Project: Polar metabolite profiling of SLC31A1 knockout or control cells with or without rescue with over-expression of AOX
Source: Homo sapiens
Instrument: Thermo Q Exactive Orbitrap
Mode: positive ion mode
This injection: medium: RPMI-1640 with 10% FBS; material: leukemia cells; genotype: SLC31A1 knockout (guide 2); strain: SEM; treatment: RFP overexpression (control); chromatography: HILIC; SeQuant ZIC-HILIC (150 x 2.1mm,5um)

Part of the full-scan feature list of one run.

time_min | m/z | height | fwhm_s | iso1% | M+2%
12.06 | 988.108 | 2.9e4 | 14 | - | -
12.06 | 308.090 | 2.9e4 | 37 | - | -
12.06 | 222.112 | 2.9e4 | 288 | - | -
12.06 | 409.076 | 2.7e4 | 12 | - | -
12.06 | 546.131 | 2.6e4 | 20 | - | -
12.06 | 420.085 | 2.6e4 | 25 | - | -
12.09 | 710.073 | 2.9e5 | 34 | - | -
12.09 | 232.082 | 1.2e5 | 8 | - | -
12.09 | 505.068 | 1.0e5 | 6 | - | -
12.09 | 621.565 | 3.8e4 | 18 | - | -
12.09 | 203.103 | 3.5e4 | 14 | - | -
12.09 | 397.097 | 3.3e4 | 38 | - | -
12.09 | 500.125 | 3.3e4 | 64 | - | -
12.09 | 216.050 | 2.6e4 | 26 | - | -
12.11 | 382.077 | 1.9e5 | 18 | 13 | -
12.11 | 483.991 | 9.5e4 | 20 | - | -
12.11 | 404.047 | 6.3e4 | 17 | - | -
12.11 | 381.081 | 5.2e4 | 18 | - | -
12.11 | 383.060 | 4.3e4 | 28 | - | -
12.11 | 429.086 | 3.1e4 | 26 | - | -
12.11 | 514.103 | 3.0e4 | 55 | - | -
12.11 | 347.039 | 2.9e4 | 9 | - | -
12.11 | 142.123 | 2.7e4 | 345 | - | -
12.14 | 405.043 | 2.6e5 | 18 | 12 | -
12.14 | 399.091 | 2.6e5 | 14 | - | -
12.14 | 427.025 | 6.8e4 | 18 | - | -
12.14 | 468.097 | 5.9e4 | 69 | - | -
12.14 | 505.959 | 3.8e4 | 18 | - | -
12.14 | 365.050 | 3.6e4 | 14 | - | -
12.14 | 444.378 | 2.8e4 | 14 | - | -
12.14 | 142.086 | 2.8e4 | 334 | - | -
12.14 | 160.133 | 2.7e4 | 120 | - | -
12.16 | 485.053 | 1.6e5 | 18 | 22 | -
12.16 | 501.028 | 3.5e4 | 11 | - | -
12.16 | 288.082 | 3.3e4 | 9 | - | -
12.16 | 393.065 | 2.9e4 | 29 | - | -
12.16 | 421.018 | 2.6e4 | 9 | - | -
12.19 | 263.087 | 3.7e5 | 12 | 9 | -
12.19 | 463.071 | 1.9e5 | 20 | 22 | -
12.19 | 351.150 | 9.6e4 | 11 | - | -
